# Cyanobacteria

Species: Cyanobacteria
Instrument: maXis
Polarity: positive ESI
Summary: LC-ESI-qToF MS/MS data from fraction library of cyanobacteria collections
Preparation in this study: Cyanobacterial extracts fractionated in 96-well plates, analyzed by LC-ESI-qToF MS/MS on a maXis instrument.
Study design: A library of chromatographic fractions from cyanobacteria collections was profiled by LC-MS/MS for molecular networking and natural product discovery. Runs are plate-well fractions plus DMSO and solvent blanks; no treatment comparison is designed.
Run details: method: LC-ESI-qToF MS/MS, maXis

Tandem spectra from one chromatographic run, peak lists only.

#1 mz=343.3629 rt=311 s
m/z (Th)	INTENSITY
117.073	1
129.067	1
192.098	1
267.222	1
285.216	1
298.250	2
303.231	3
325.214	100
325.261	1
326.218	24
327.218	4
341.206	3

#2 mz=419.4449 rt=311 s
m/z (Th)	INTENSITY
165.087	10
179.036	12
179.988	10
181.124	13
183.008	13
184.979	10
207.034	11
214.122	13
246.166	11
263.234	11
293.000	12
317.314	12
323.185	10
325.215	29
326.209	10
341.176	27
342.236	15
343.223	100
344.223	20
358.151	12
359.188	22
361.187	14
373.228	13
377.213	12
378.243	10
389.230	11
417.225	38
417.328	20

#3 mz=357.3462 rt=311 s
m/z (Th)	INTENSITY
128.965	36
137.055	34
151.005	47
156.104	42
167.143	34
185.133	35
189.024	34
201.046	44
209.043	43
209.115	33
216.150	33
217.084	37
218.900	37
220.040	34
223.067	37
227.067	35
233.115	33
241.055	34
245.228	33
255.074	34
293.119	34
293.208	34
295.269	43
297.222	33
305.236	33
341.178	100
342.187	69
350.173	35

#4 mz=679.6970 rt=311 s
m/z (Th)	INTENSITY
165.020	8
325.212	8
326.223	7
336.249	7
341.179	100
342.185	41
343.182	6
343.223	67
344.230	24
345.230	8
347.194	8
357.153	23
357.204	54
358.165	6
358.208	16
359.189	72
360.194	29
361.222	10
363.240	15
364.255	7
365.209	18
377.197	39
378.195	9
387.247	7
643.403	15
644.413	9
661.417	11
662.429	12

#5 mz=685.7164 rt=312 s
m/z (Th)	INTENSITY
139.113	2
199.093	1
212.077	2
218.061	1
249.147	1
318.240	2
325.205	1
343.226	3
345.171	3
347.192	19
348.200	4
360.143	1
363.189	3
363.226	3
364.152	2
365.206	100
365.886	2
366.154	1
366.207	33
367.213	6
383.180	3
383.212	1
385.240	1
405.273	2
539.302	1
572.287	1
642.217	2
663.415	1

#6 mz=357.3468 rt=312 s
m/z (Th)	INTENSITY
133.032	28
135.112	23
141.069	28
147.111	25
159.923	30
166.034	47
166.963	26
172.079	21
191.037	29
199.034	23
203.040	22
205.060	28
229.055	23
239.079	23
241.061	27
243.088	23
245.215	29
265.152	27
270.132	28
282.103	29
297.217	25
305.253	24
339.160	23
341.181	100
342.175	50
344.732	27
355.140	24
355.202	36

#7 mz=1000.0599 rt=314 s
m/z (Th)	INTENSITY
336.254	5
341.178	87
342.183	22
343.177	7
343.219	4
347.195	7
357.148	4
359.189	69
360.191	17
361.199	4
363.181	4
365.206	100
366.208	9
377.196	19
378.200	8
643.397	15
644.404	5
661.414	15
662.419	14
678.430	4
678.463	4
679.421	67
680.428	30
681.429	13
682.428	4
683.419	3
685.439	26
686.447	6

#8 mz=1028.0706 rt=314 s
m/z (Th)	INTENSITY
218.097	8
341.182	5
355.180	5
356.287	6
359.177	7
361.167	5
365.206	100
366.208	16
367.195	6
382.165	6
382.208	6
401.187	6
437.272	7
498.919	6
625.304	6
671.419	6
673.400	6
682.393	6
703.409	7
704.420	7
705.442	8
707.419	44
708.430	17
709.353	6
709.432	15
716.413	5
721.363	6
896.471	5

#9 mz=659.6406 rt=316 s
m/z (Th)	INTENSITY
132.090	8
208.147	7
298.138	8
303.899	7
306.841	8
315.160	8
325.142	8
325.211	13
336.253	8
341.170	9
343.222	100
343.899	7
356.152	15
360.291	8
363.195	10
365.203	10
367.220	8
378.209	7
387.271	9
440.674	8
465.249	8
508.306	7
549.115	7
564.145	7
582.241	10
617.128	7
639.323	9
656.308	8

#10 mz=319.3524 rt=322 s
m/z (Th)	INTENSITY
95.084	11
123.089	12
131.079	12
139.112	9
165.087	10
181.129	9
188.126	9
197.110	10
199.104	10
225.122	12
228.157	10
229.195	11
232.065	13
237.179	11
244.985	9
255.223	9
261.932	10
265.201	10
266.031	11
271.203	10
279.070	11
280.238	10
299.242	9
301.214	100
302.213	29
317.137	9
317.211	15
317.247	13

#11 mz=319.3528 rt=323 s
m/z (Th)	INTENSITY
105.071	4
119.878	4
125.057	4
151.109	4
164.043	3
165.098	4
199.110	4
199.175	3
199.779	5
201.092	4
203.145	5
207.100	3
209.134	4
217.170	4
219.743	3
239.161	6
240.160	3
242.290	8
257.125	4
267.087	4
274.190	4
291.229	4
301.155	4
301.215	100
302.218	22
303.226	9
309.226	4
317.206	7

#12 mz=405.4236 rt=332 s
m/z (Th)	INTENSITY
125.097	10
147.044	11
159.126	10
198.156	11
215.171	11
218.220	9
220.120	10
246.129	11
253.097	10
253.123	11
259.292	11
263.235	12
282.163	12
319.190	11
336.986	9
339.203	11
353.143	11
356.201	10
363.174	10
377.273	13
378.902	12
381.206	12
385.229	14
387.247	100
387.341	10
388.254	43
394.666	10
403.254	26

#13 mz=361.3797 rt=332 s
m/z (Th)	INTENSITY
99.996	25
145.113	32
147.948	24
152.091	26
158.968	30
159.077	24
191.145	22
200.130	25
201.176	24
203.116	30
207.137	25
212.063	36
221.081	24
233.984	27
243.170	26
249.107	27
249.147	29
250.197	26
279.090	34
292.126	24
315.191	22
324.062	25
347.262	63
352.127	29
359.180	24
359.230	100

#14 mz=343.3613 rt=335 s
m/z (Th)	INTENSITY
117.067	10
122.064	11
135.082	10
137.062	10
169.100	10
174.090	12
187.112	11
201.142	11
201.163	9
212.106	11
228.972	10
229.131	10
232.089	11
240.145	16
266.249	11
273.225	11
293.171	13
303.246	21
323.204	10
324.224	10
325.216	100
326.212	22
327.229	76
328.234	26
332.719	13
339.694	11
341.212	15
341.277	11

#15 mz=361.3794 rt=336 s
m/z (Th)	INTENSITY
119.084	27
145.017	28
157.102	26
158.965	32
161.097	38
163.149	27
165.020	34
169.029	31
178.031	45
181.094	27
199.146	31
205.052	27
221.042	42
229.137	30
232.083	44
235.111	31
245.122	26
247.072	31
265.074	29
280.108	29
295.214	32
301.113	31
304.231	27
309.068	27
341.178	67
342.182	68
347.244	31
359.215	100

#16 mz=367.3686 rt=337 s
m/z (Th)	INTENSITY
135.089	7
135.117	8
137.937	11
151.074	7
178.172	9
183.124	7
187.035	7
229.146	11
251.192	7
256.206	7
264.087	7
277.228	7
281.158	7
308.218	7
309.211	9
325.223	9
327.198	7
328.212	8
331.258	8
345.228	7
347.253	11
349.239	8
349.317	7
352.264	7
353.264	8
365.206	100
365.269	28
365.791	9

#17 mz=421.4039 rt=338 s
m/z (Th)	INTENSITY
127.110	8
131.084	7
151.147	8
173.098	9
186.108	9
215.180	8
222.075	9
249.141	8
270.165	9
287.112	10
315.193	8
321.135	11
321.164	7
325.218	12
327.232	15
330.212	8
338.214	9
341.210	9
343.225	100
344.226	32
346.255	9
359.211	8
362.158	8
377.199	13
385.252	9
403.213	11
403.257	8
419.268	22

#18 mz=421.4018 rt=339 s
m/z (Th)	INTENSITY
146.975	10
150.988	10
151.037	9
153.061	10
155.081	9
169.938	10
185.043	10
189.095	10
190.090	9
221.057	31
236.147	9
253.034	10
257.079	10
289.198	10
291.208	10
321.142	24
323.235	11
326.218	11
342.179	12
342.674	10
343.224	100
344.227	38
345.244	15
360.190	16
385.740	12
407.476	11
419.213	11
419.275	57

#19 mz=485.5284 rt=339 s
m/z (Th)	INTENSITY
123.082	23
219.056	18
256.987	18
260.141	26
339.236	20
345.220	19
355.187	21
356.189	23
359.184	20
372.250	78
373.247	100
374.259	18
375.262	18
397.318	19
406.280	21
420.172	18
421.703	22
425.675	18
427.183	20
467.203	20
468.296	20
469.153	30
471.915	22
482.262	30
482.328	23
483.232	20
483.311	22
483.348	23

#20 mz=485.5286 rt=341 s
m/z (Th)	INTENSITY
146.989	6
160.986	5
202.122	5
203.974	5
231.141	5
232.996	5
240.021	5
254.121	8
319.151	6
326.194	5
328.169	5
368.219	5
372.251	100
372.339	5
373.169	6
373.251	28
374.252	9
375.258	5
380.158	5
381.101	5
387.253	17
387.313	4
392.168	5
405.318	6
406.263	4
408.264	5
421.228	9
483.208	7

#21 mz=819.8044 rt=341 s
m/z (Th)	INTENSITY
146.982	4
203.044	3
221.056	3
277.116	1
321.142	12
322.148	2
370.001	1
371.253	1
419.273	1
419.973	2
420.281	1
421.232	100
422.237	24
423.241	3
423.310	1
424.254	2
485.343	2
766.245	1

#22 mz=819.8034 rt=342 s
m/z (Th)	INTENSITY
146.982	2
203.040	4
221.052	3
321.145	13
322.146	2
323.146	1
421.233	100
422.235	24
423.238	3
434.282	1
439.222	1
485.346	1

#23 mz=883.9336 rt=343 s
m/z (Th)	INTENSITY
155.962	3
175.102	4
216.141	3
226.956	3
275.053	4
321.154	3
340.186	3
341.175	4
353.185	3
372.248	12
373.258	5
417.205	3
421.228	8
446.343	3
447.159	3
485.212	3
485.335	100
486.335	41
487.344	13
494.251	3
514.176	3
534.858	4
654.321	3
657.363	3
780.393	3
838.651	3
838.956	4
881.305	4

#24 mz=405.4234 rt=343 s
m/z (Th)	INTENSITY
223.132	2
387.251	100
388.254	23
389.255	5
390.269	1
403.243	1

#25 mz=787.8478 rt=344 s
m/z (Th)	INTENSITY
223.061	5
223.085	5
247.097	5
289.130	5
296.189	5
319.202	5
338.185	5
359.192	5
365.262	5
387.254	49
388.251	21
389.261	8
393.211	6
394.274	8
395.227	5
400.314	5
403.206	5
403.245	8
405.262	100
406.267	28
407.237	6
421.230	25
422.226	5
426.262	5
428.240	5
491.269	5
617.383	5
705.960	6

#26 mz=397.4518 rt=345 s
m/z (Th)	INTENSITY
113.019	38
168.091	28
180.864	28
195.099	28
199.074	81
208.166	22
211.134	27
240.166	41
241.145	28
242.159	24
253.179	36
254.189	50
269.177	39
271.203	37
283.188	25
286.191	26
298.201	23
299.163	58
300.167	28
314.205	29
317.206	100
318.213	29
321.229	41
323.223	76
324.224	31
337.220	23
379.277	68
395.284	37

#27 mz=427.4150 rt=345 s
m/z (Th)	INTENSITY
111.117	23
119.087	24
129.044	26
156.138	22
165.161	28
169.029	22
171.107	28
173.075	28
189.071	32
195.124	30
207.100	22
225.929	28
245.113	31
252.238	25
259.164	22
272.133	23
290.172	57
299.066	22
303.192	27
319.259	23
341.168	100
343.224	25
345.191	25
383.201	24
392.207	27
396.720	32
399.288	26
410.332	23

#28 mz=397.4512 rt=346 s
m/z (Th)	INTENSITY
93.066	9
113.018	22
183.099	17
191.186	9
199.074	12
225.147	14
239.164	12
253.176	37
254.185	58
265.107	10
269.172	9
271.201	18
279.195	11
283.189	38
285.196	18
286.173	14
295.186	32
299.159	20
311.216	10
317.206	100
318.212	32
319.201	13
323.219	36
339.185	15
353.203	10
366.145	9
379.284	41
380.284	18

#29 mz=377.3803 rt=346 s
m/z (Th)	INTENSITY
111.116	75
119.084	52
124.977	55
131.084	56
142.080	56
154.849	63
161.105	69
171.113	100
177.077	59
217.146	58
229.104	62
234.182	64
243.207	57
276.894	62
283.209	74
283.261	56
318.208	55
327.183	56
329.240	86
335.209	57
345.768	64
358.333	71
359.149	56
359.283	57
364.187	56
369.730	57
371.970	58
375.255	89

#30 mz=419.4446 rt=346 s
m/z (Th)	INTENSITY
134.992	65
157.105	45
235.011	62
248.159	55
256.117	56
262.187	57
263.186	63
295.191	49
305.174	50
333.108	47
333.179	84
334.178	63
337.187	50
339.189	52
342.185	60
343.237	56
344.235	62
351.180	71
359.184	62
359.215	57
361.202	57
363.421	52
369.206	100
382.201	53
385.199	47
385.307	48
393.478	69
405.346	52
